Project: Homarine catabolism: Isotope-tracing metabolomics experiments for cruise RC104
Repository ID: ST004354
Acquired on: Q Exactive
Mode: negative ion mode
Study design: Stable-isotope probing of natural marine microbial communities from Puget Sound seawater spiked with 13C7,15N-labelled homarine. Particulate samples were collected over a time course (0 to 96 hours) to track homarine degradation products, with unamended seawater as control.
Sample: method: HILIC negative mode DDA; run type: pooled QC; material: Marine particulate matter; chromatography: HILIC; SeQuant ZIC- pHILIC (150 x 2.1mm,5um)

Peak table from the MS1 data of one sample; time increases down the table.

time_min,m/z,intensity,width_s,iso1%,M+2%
11.49,211.2787,4.4e4,7,-,-
11.49,101.0231,3.9e4,26,-,-
11.49,113.0231,2.6e4,21,-,-
11.49,256.0951,2.5e4,15,-,-
11.49,136.9569,1.6e4,32,-,-
11.51,134.9593,8.6e4,23,-,-
11.51,96.9834,3.0e4,20,-,-
11.51,77.9683,1.5e4,24,-,-
11.51,165.0396,1.3e4,17,-,-
11.53,172.9570,4.9e4,16,-,-
11.53,150.9370,1.7e4,30,-,-
11.55,239.1396,1.5e4,18,-,-
11.55,99.9244,1.3e4,12,-,-
11.57,163.9863,2.9e4,10,-,-
11.59,95.9747,6.1e4,19,-,-
11.59,94.9125,1.8e4,43,-,-
11.59,123.0187,1.5e4,29,-,-
11.59,102.9874,1.4e4,45,-,-
11.62,61.0007,1.1e5,15,-,-
11.62,116.9272,3.9e4,81,-,-
11.64,80.9638,6.7e4,189,-,-
11.64,65.0132,5.4e4,17,-,-
11.64,123.0551,4.8e4,45,-,-
11.64,171.0667,3.9e4,8,-,-
11.64,90.0084,3.1e4,23,-,-
11.64,157.0510,3.1e4,18,-,-
11.64,159.0665,3.0e4,20,-,-
11.64,108.0190,2.9e4,21,-,-
11.64,66.0084,2.0e4,18,-,-
11.64,116.8983,1.9e4,9,-,-
11.64,134.0711,1.8e4,18,-,-
11.64,133.0395,1.8e4,15,-,-
11.64,105.9881,1.7e4,31,-,-
11.64,84.0190,1.6e4,22,-,-
11.64,175.0618,1.5e4,15,-,-
11.64,113.0343,1.5e4,52,-,-
11.64,192.9755,1.4e4,50,-,-
11.64,200.9529,1.3e4,21,-,-
11.64,119.0238,1.3e4,7,-,-
11.64,165.0772,1.3e4,5,-,-
11.66,120.0554,5.7e4,37,-,-
11.66,130.0398,5.2e4,10,-,-
11.66,131.0351,4.9e4,5,-,-
11.66,212.8743,4.0e4,13,-,-
11.66,150.9583,3.8e4,18,-,-
11.66,125.8978,2.5e4,36,-,-
11.66,96.0553,2.3e4,21,-,-
11.68,136.8619,3.5e4,10,-,-
11.68,248.9648,2.7e4,14,-,-
11.68,129.0909,2.2e4,49,-,-
11.68,280.1036,1.9e4,16,-,-
11.70,264.9103,1.5e4,22,-,-
11.72,61.0004,1.0e5,9,-,-
11.72,157.0000,2.2e4,41,-,-
11.72,267.0719,1.6e4,22,-,-
11.72,92.9660,1.3e4,24,-,-
11.72,215.0820,1.3e4,26,-,-
11.72,112.0391,1.3e4,10,-,-
11.75,134.9848,1.7e4,39,-,-
11.75,118.0034,1.7e4,30,-,-
11.75,61.0364,1.5e4,8,-,-
11.77,121.0394,2.8e4,42,-,-
11.77,127.0500,2.7e4,13,-,-
11.77,159.0664,2.5e4,8,-,-
11.77,172.0619,1.8e4,22,-,-
11.77,256.4229,1.7e4,27,-,-
11.77,137.0345,1.7e4,53,-,-
11.77,202.0726,1.5e4,27,-,-
11.77,326.8747,1.5e4,31,-,-
11.77,143.0702,1.3e4,10,-,-
11.79,121.0282,1.2e5,15,-,-
11.79,331.1144,4.0e4,16,-,-
11.79,185.0408,1.5e4,14,-,-
11.81,92.0240,6.8e4,33,-,-
11.81,148.0505,5.9e4,37,-,-
11.81,65.9972,1.5e4,8,-,-
11.83,61.0167,3.8e4,13,-,-
11.83,162.0662,2.8e4,15,-,-
11.83,136.8618,2.4e4,17,-,-
11.83,255.9226,2.4e4,46,-,-
11.83,264.4119,1.9e4,30,-,-
11.83,245.9134,1.5e4,18,-,-
11.83,293.1756,1.5e4,111,-,-
11.83,212.2365,1.3e4,9,-,-
11.86,177.0772,2.2e4,32,-,-
11.86,228.0694,1.7e4,94,-,-
11.86,61.0032,1.7e4,18,-,-
11.86,312.3965,1.6e4,7,-,-
11.86,257.4220,1.5e4,32,-,-
11.86,166.9512,1.3e4,12,-,-
11.88,155.9992,5.7e4,56,-,-
11.88,125.8990,2.8e4,86,-,-
11.88,237.1239,2.1e4,42,-,-
11.88,257.9470,1.9e4,61,-,-
11.88,241.9227,1.5e4,23,-,-
11.90,145.0509,1.2e5,5,-,-
11.90,122.0347,6.3e4,11,-,-
11.90,131.0351,6.2e4,9,-,-
11.90,134.0347,5.9e4,21,-,-
11.90,130.0398,5.7e4,10,-,-
11.90,118.0398,5.6e4,5,-,-
11.90,121.0507,5.4e4,16,-,-
11.90,133.0508,4.9e4,9,-,-
11.90,159.0666,4.4e4,5,-,-
11.90,146.0712,3.7e4,7,-,-
11.90,175.0617,2.8e4,11,-,-
11.90,93.0081,2.6e4,25,-,-
11.90,189.0773,2.4e4,9,-,-
11.90,144.0555,2.0e4,52,-,-
11.90,156.0556,1.8e4,14,-,-
11.90,187.0614,1.5e4,11,-,-
11.90,174.0662,1.4e4,10,-,-
11.92,121.0282,1.0e5,19,-,-
11.92,258.9438,2.1e4,40,-,-
11.92,318.8858,1.9e4,39,-,-
11.92,296.8973,1.5e4,9,60,-
11.92,143.9144,1.4e4,34,-,-
11.93,214.0808,1.1e5,20,-,-
11.93,154.0863,1.6e4,37,-,-
11.93,261.9128,1.5e4,20,-,-
11.93,288.9576,1.3e4,52,-,-
11.96,341.1084,9.1e4,17,-,-
11.96,90.9322,2.9e4,44,-,-
11.96,193.9723,2.9e4,52,-,-
11.96,302.9210,2.0e4,33,-,-
11.96,173.0446,1.7e4,53,-,-
11.96,230.9542,1.7e4,52,-,-
11.98,61.1149,7.7e4,11,-,-
11.98,211.2788,4.3e4,8,-,-
11.98,131.0450,2.9e4,21,-,-
12.00,164.9384,1.9e4,23,-,-
12.00,212.1226,1.5e4,23,-,-
12.02,61.0165,6.3e4,5,-,-
12.02,136.8618,2.7e4,11,-,-
12.04,191.9747,8.3e4,181,-,-
12.04,211.9115,1.7e4,30,-,-
12.04,129.0545,1.6e4,46,-,-
12.04,238.9482,1.5e4,41,-,-
12.04,127.8961,1.3e4,35,-,-
12.07,194.9692,1.9e4,19,-,-
12.07,340.9160,1.5e4,22,-,-
12.09,150.0662,3.9e4,19,-,-
12.09,61.0165,3.2e4,8,-,-
12.09,271.9001,2.1e4,8,-,-
12.09,61.0016,1.7e4,27,-,-
12.09,310.8972,1.6e4,11,-,-
12.10,148.0505,5.7e4,6,-,-
12.10,211.2789,5.1e4,10,-,-
12.10,160.0506,1.6e4,26,-,-
12.10,150.9369,1.4e4,10,-,-
12.10,199.1695,1.3e4,67,-,-
12.10,158.9625,1.3e4,6,-,-
12.12,78.9175,9.8e4,6,-,-
12.12,145.0494,9.0e4,20,-,-
12.12,106.9423,3.8e4,21,-,-
12.12,142.9160,3.8e4,5,-,-
12.12,212.0180,3.2e4,19,-,-
12.12,140.9181,2.3e4,13,-,-
12.12,134.9852,2.2e4,10,-,-
12.12,157.9968,1.9e4,60,-,-
12.12,261.9127,1.9e4,9,-,-
12.12,301.9243,1.6e4,56,-,-
12.12,103.9189,1.6e4,80,-,-
12.12,206.1622,1.5e4,46,-,-
12.14,264.9426,1.9e4,52,-,-
12.14,212.0254,1.7e4,48,-,-
12.14,290.9219,1.5e4,26,-,-
12.14,105.9881,1.3e4,6,-,-
12.17,316.9011,2.3e4,30,-,-
12.17,188.0554,1.8e4,10,-,-
12.17,195.9465,1.5e4,16,-,-
12.17,212.1231,1.4e4,23,-,-
12.17,249.9657,1.3e4,47,-,-
12.19,250.9218,1.9e4,35,-,-
12.19,250.9626,1.6e4,17,-,-
12.19,116.8985,1.3e4,26,-,-
12.19,143.9144,1.3e4,30,-,-
12.21,346.0554,1.7e4,32,-,-
12.21,276.9418,1.5e4,30,-,-
12.21,61.0048,1.3e4,63,-,-
12.23,75.0073,5.8e4,5,-,-
12.23,212.8740,4.8e4,38,-,-
12.23,211.2789,4.7e4,10,-,-
12.23,94.9629,4.5e4,55,-,-
12.23,264.9103,1.9e4,24,-,-
12.23,274.9444,1.8e4,54,-,-
12.23,284.2673,1.4e4,25,-,-
12.25,220.9439,1.7e4,23,-,-
12.27,141.0002,7.3e4,79,-,-
12.27,96.9760,6.3e4,31,-,-
12.27,272.0538,3.1e4,18,-,-
12.27,136.8619,2.5e4,30,-,-
12.28,76.9687,9.5e4,85,-,-
12.28,61.1149,9.2e4,13,-,-
12.28,144.0141,1.9e4,20,-,-
12.28,110.0427,1.4e4,17,-,-
12.30,104.0339,5.0e4,20,-,-
12.30,74.0233,3.2e4,16,-,-
12.30,181.0133,2.2e4,29,-,-
12.30,215.0820,1.5e4,29,-,-
